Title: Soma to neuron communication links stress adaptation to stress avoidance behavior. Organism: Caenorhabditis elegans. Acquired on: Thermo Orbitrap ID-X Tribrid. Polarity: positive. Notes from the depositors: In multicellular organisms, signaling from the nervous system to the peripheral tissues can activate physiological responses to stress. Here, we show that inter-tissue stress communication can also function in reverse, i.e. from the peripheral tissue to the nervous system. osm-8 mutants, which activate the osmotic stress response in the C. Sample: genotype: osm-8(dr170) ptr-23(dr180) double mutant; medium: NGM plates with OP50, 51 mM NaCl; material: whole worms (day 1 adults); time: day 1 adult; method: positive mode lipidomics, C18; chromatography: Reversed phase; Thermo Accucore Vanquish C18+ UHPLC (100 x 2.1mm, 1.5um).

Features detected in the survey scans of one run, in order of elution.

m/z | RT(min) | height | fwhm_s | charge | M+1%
306.191 | 12.94 | 2.5e5 | 38 | - | -
360.238 | 12.94 | 2.4e5 | 40 | - | -
348.238 | 12.94 | 2.3e5 | 32 | - | -
434.275 | 12.94 | 2.2e5 | 29 | - | -
432.296 | 12.94 | 2.2e5 | 35 | 1 | 30
1034.798 | 12.94 | 2.1e5 | 9 | 1 | 69
344.207 | 12.94 | 2.0e5 | 41 | - | -
462.306 | 12.94 | 2.0e5 | 33 | - | -
300.181 | 12.94 | 1.9e5 | 41 | - | -
460.291 | 12.94 | 1.8e5 | 38 | - | -
478.389 | 12.94 | 1.7e5 | 29 | 1 | 38
290.196 | 12.94 | 1.6e5 | 38 | - | -
406.280 | 12.94 | 1.6e5 | 33 | - | -
294.191 | 12.94 | 1.5e5 | 27 | - | -
363.221 | 12.94 | 1.5e5 | 32 | - | -
490.338 | 12.94 | 1.4e5 | 35 | - | -
738.544 | 12.96 | 4.0e5 | 9 | 1 | 51
762.544 | 12.96 | 2.2e5 | 9 | 1 | 57
774.682 | 12.96 | 1.9e5 | 8 | 1 | 63
446.275 | 12.96 | 1.9e5 | 38 | - | -
438.270 | 12.96 | 1.7e5 | 32 | - | -
318.228 | 12.96 | 1.4e5 | 37 | - | -
761.616 | 12.99 | 1.7e6 | 9 | 1 | 47
803.592 | 12.99 | 2.4e5 | 12 | 1 | 52
836.557 | 13.02 | 1.4e5 | 8 | 1 | 45
726.505 | 13.04 | 2.1e5 | 11 | 1 | 49
885.705 | 13.04 | 1.6e5 | 8 | 1 | 44
1408.037 | 13.04 | 1.5e5 | 6 | 1 | 113
782.567 | 13.07 | 1.2e6 | 17 | 1 | 40
818.638 | 13.07 | 9.3e5 | 11 | 1 | 55
1464.100 | 13.07 | 3.5e5 | 8 | 1 | 97
682.540 | 13.09 | 4.4e5 | 17 | 1 | 40
1434.053 | 13.09 | 2.8e5 | 8 | 1 | 103
1490.116 | 13.12 | 9.5e5 | 9 | 1 | 90
1460.068 | 13.12 | 4.6e5 | 6 | 1 | 77
760.539 | 13.12 | 2.3e5 | 12 | - | -
760.548 | 13.12 | 1.7e5 | 14 | - | -
822.601 | 13.14 | 1.4e6 | 11 | 1 | 48
786.638 | 13.14 | 4.9e5 | 12 | - | -
777.565 | 13.14 | 2.5e5 | 12 | 1 | 63
605.550 | 13.17 | 3.2e5 | 9 | 1 | 45
887.719 | 13.17 | 1.9e5 | 12 | 1 | 52
786.563 | 13.19 | 8.2e5 | 9 | - | -
786.662 | 13.19 | 4.6e5 | 11 | 1 | 37
797.591 | 13.19 | 3.5e5 | 11 | 2 | 92
873.706 | 13.19 | 2.5e5 | 17 | 1 | 74
786.675 | 13.19 | 1.8e5 | 12 | - | -
903.715 | 13.22 | 2.1e5 | 14 | 1 | 51
824.559 | 13.22 | 2.0e5 | 17 | 1 | 45
1190.388 | 13.22 | 1.6e5 | 9 | 2 | 147
1472.068 | 13.32 | 1.8e5 | 8 | 1 | 81
764.521 | 13.32 | 1.4e5 | 6 | 1 | 59
692.523 | 13.34 | 6.7e5 | 9 | 1 | 48
726.543 | 13.34 | 6.7e5 | 11 | 1 | 49
782.604 | 13.34 | 1.5e5 | 9 | - | -
752.520 | 13.37 | 3.0e5 | 24 | - | -
793.643 | 13.40 | 1.3e6 | 9 | 1 | 50
402.249 | 13.40 | 2.1e5 | 56 | - | -
376.233 | 13.42 | 4.2e5 | 55 | - | -
413.266 | 13.42 | 3.9e5 | 34 | 1 | 29
418.280 | 13.42 | 2.3e5 | 40 | - | -
290.196 | 13.42 | 2.1e5 | 38 | - | -
408.259 | 13.45 | 4.2e5 | 26 | 1 | 19
334.223 | 13.45 | 3.5e5 | 38 | - | -
316.212 | 13.45 | 2.4e5 | 56 | - | -
348.202 | 13.45 | 2.2e5 | 55 | - | -
404.228 | 13.45 | 2.1e5 | 55 | - | -
422.275 | 13.45 | 1.9e5 | 26 | - | -
802.536 | 13.45 | 1.7e5 | 8 | 1 | 60
330.228 | 13.45 | 1.6e5 | 40 | - | -
494.296 | 13.45 | 1.5e5 | 50 | - | -
836.616 | 13.47 | 1.2e6 | 12 | 1 | 50
764.559 | 13.47 | 6.3e5 | 11 | 1 | 54
364.233 | 13.47 | 5.2e5 | 46 | 1 | 16
346.222 | 13.47 | 5.2e5 | 50 | - | -
404.264 | 13.47 | 4.3e5 | 47 | 1 | 21
448.291 | 13.47 | 3.7e5 | 35 | 1 | 25
788.580 | 13.47 | 3.4e5 | 9 | 1 | 46
352.233 | 13.47 | 3.3e5 | 24 | - | -
332.207 | 13.47 | 3.1e5 | 55 | 1 | 17
306.191 | 13.47 | 2.8e5 | 52 | - | -
374.254 | 13.47 | 2.6e5 | 40 | - | -
348.238 | 13.47 | 2.5e5 | 35 | - | -
833.639 | 13.47 | 2.5e5 | 9 | 1 | 59
805.607 | 13.47 | 2.4e5 | 11 | 1 | 47
478.301 | 13.47 | 2.2e5 | 26 | - | -
446.275 | 13.47 | 2.0e5 | 52 | - | -
460.291 | 13.47 | 1.9e5 | 49 | - | -
476.285 | 13.47 | 1.9e5 | 52 | - | -
386.254 | 13.47 | 1.8e5 | 56 | - | -
406.280 | 13.47 | 1.8e5 | 34 | - | -
330.191 | 13.47 | 1.7e5 | 59 | - | -
446.311 | 13.47 | 1.6e5 | 53 | - | -
816.588 | 13.47 | 1.6e5 | 9 | 1 | 61
304.212 | 13.47 | 1.4e5 | 40 | - | -
436.342 | 13.50 | 9.4e5 | 44 | 1 | 28
406.244 | 13.50 | 4.9e5 | 40 | 1 | 22
350.217 | 13.50 | 4.5e5 | 31 | 1 | 16
390.249 | 13.50 | 4.5e5 | 38 | 1 | 19
420.259 | 13.50 | 4.2e5 | 47 | 1 | 25
464.285 | 13.50 | 2.9e5 | 29 | 1 | 21
360.238 | 13.50 | 2.6e5 | 50 | 1 | 21
432.296 | 13.50 | 2.4e5 | 49 | - | -
462.306 | 13.50 | 2.4e5 | 29 | 1 | 25
388.269 | 13.50 | 2.4e5 | 53 | 1 | 32
434.275 | 13.50 | 2.3e5 | 49 | - | -
478.389 | 13.50 | 2.2e5 | 35 | 1 | 43
378.249 | 13.50 | 1.8e5 | 29 | - | -
388.233 | 13.50 | 1.8e5 | 62 | - | -
1034.798 | 13.50 | 1.8e5 | 9 | - | -
522.327 | 13.50 | 1.7e5 | 23 | - | -
294.191 | 13.50 | 1.7e5 | 24 | - | -
506.332 | 13.50 | 1.6e5 | 32 | - | -
438.270 | 13.50 | 1.6e5 | 44 | - | -
466.301 | 13.50 | 1.6e5 | 21 | - | -
416.264 | 13.50 | 1.6e5 | 50 | - | -
372.238 | 13.50 | 1.6e5 | 50 | - | -
504.317 | 13.50 | 1.5e5 | 49 | - | -
363.221 | 13.50 | 1.4e5 | 53 | - | -
784.586 | 13.52 | 5.7e5 | 9 | 1 | 48
832.583 | 13.52 | 3.4e5 | 9 | 1 | 60
700.528 | 13.52 | 1.9e5 | 11 | 1 | 62
610.184 | 13.52 | 1.9e5 | 9 | 1 | 49
450.306 | 13.52 | 1.8e5 | 38 | - | -
868.654 | 13.52 | 1.5e5 | 9 | 1 | 47
738.543 | 13.55 | 3.4e5 | 9 | 1 | 53
392.264 | 13.55 | 3.3e5 | 35 | 1 | 20
320.207 | 13.55 | 2.6e5 | 56 | - | -
462.270 | 13.55 | 1.9e5 | 56 | - | -
676.528 | 13.55 | 1.6e5 | 9 | 1 | 37
746.570 | 13.57 | 2.9e5 | 17 | 1 | 50
288.253 | 13.57 | 2.8e5 | 56 | - | -
778.536 | 13.57 | 1.9e5 | 9 | 1 | 48
358.223 | 13.57 | 1.5e5 | 58 | - | -
318.228 | 13.57 | 1.5e5 | 49 | - | -
794.569 | 13.60 | 2.6e5 | 12 | 1 | 50
790.536 | 13.60 | 2.5e5 | 11 | 1 | 55
344.207 | 13.60 | 2.1e5 | 56 | - | -
772.585 | 13.62 | 1.4e6 | 11 | 1 | 48
821.603 | 13.62 | 2.8e5 | 11 | - | -
818.638 | 13.62 | 2.0e5 | 9 | 1 | 57
873.705 | 13.62 | 1.8e5 | 9 | - | -
570.546 | 13.62 | 1.8e5 | 8 | - | -
830.638 | 13.62 | 1.5e5 | 8 | - | -
834.598 | 13.65 | 9.8e5 | 9 | 1 | 44
870.669 | 13.65 | 5.3e5 | 11 | 1 | 55
778.596 | 13.65 | 4.7e5 | 11 | 1 | 48
658.540 | 13.65 | 3.4e5 | 9 | 1 | 41
682.634 | 13.65 | 2.0e5 | 9 | 1 | 51
808.619 | 13.68 | 2.4e5 | 9 | 1 | 55
672.557 | 13.68 | 2.3e5 | 8 | 1 | 37
649.480 | 13.68 | 2.1e5 | 9 | 1 | 49
644.525 | 13.70 | 1.2e6 | 9 | 1 | 42
764.559 | 13.70 | 3.7e5 | 9 | - | -
776.559 | 13.73 | 2.7e5 | 8 | 1 | 53
728.559 | 13.75 | 9.8e5 | 9 | 1 | 37
772.525 | 13.78 | 6.0e5 | 9 | 1 | 39
692.522 | 13.78 | 5.7e5 | 9 | 1 | 43
770.605 | 13.80 | 3.4e5 | 11 | 1 | 46
941.680 | 13.80 | 3.2e5 | 9 | 1 | 32
1468.074 | 13.83 | 4.7e5 | 8 | 1 | 86
1474.084 | 13.83 | 1.4e5 | 11 | 1 | 115
1494.089 | 13.85 | 2.9e5 | 8 | 1 | 85
806.638 | 13.88 | 3.4e5 | 9 | 1 | 43
740.520 | 13.88 | 2.9e5 | 15 | - | -
1436.069 | 13.90 | 3.2e5 | 11 | 1 | 90
770.567 | 13.90 | 2.3e5 | 12 | 1 | 47
1488.100 | 13.93 | 1.1e6 | 8 | 1 | 95
1462.085 | 13.93 | 1.1e6 | 9 | 1 | 94
1492.132 | 13.93 | 6.2e5 | 9 | 1 | 98
766.536 | 13.93 | 5.9e5 | 12 | 1 | 46
745.622 | 13.95 | 1.4e6 | 9 | 1 | 46
836.616 | 13.95 | 2.0e5 | 8 | 1 | 54
796.582 | 13.98 | 1.3e6 | 9 | 1 | 52
794.606 | 13.98 | 3.5e5 | 9 | 1 | 43
702.543 | 13.98 | 3.0e5 | 9 | 1 | 51
729.425 | 14.00 | 4.6e5 | 14 | 1 | 60
786.638 | 14.06 | 4.5e5 | 6 | - | -
483.477 | 14.06 | 3.8e5 | 9 | 1 | 38
890.585 | 14.06 | 1.4e5 | 6 | - | -
798.093 | 14.08 | 3.2e5 | 6 | - | -
873.706 | 14.08 | 2.2e5 | 9 | 1 | 50
787.566 | 14.08 | 2.0e5 | 8 | - | -
824.557 | 14.08 | 1.7e5 | 8 | - | -
903.715 | 14.08 | 1.5e5 | 6 | - | -
777.648 | 14.16 | 1.2e6 | 9 | - | -
1437.045 | 14.16 | 5.7e5 | 14 | - | -
810.600 | 14.16 | 3.3e5 | 9 | - | -
740.559 | 14.18 | 7.0e5 | 6 | 1 | 65
758.605 | 14.18 | 6.7e5 | 6 | - | -
778.591 | 14.18 | 4.6e5 | 9 | 1 | 67
758.568 | 14.18 | 4.5e5 | 9 | - | -
793.565 | 14.18 | 3.9e5 | 14 | 1 | 55
1476.065 | 14.18 | 2.3e5 | 9 | - | -
1364.858 | 14.18 | 2.2e5 | 8 | - | -
1430.997 | 14.21 | 1.7e6 | 6 | 1 | 70
722.527 | 14.21 | 1.3e6 | 11 | 1 | 58
607.391 | 14.21 | 9.2e5 | 8 | 1 | 57
681.445 | 14.21 | 8.9e5 | 8 | - | -
770.605 | 14.21 | 4.2e5 | 17 | - | -
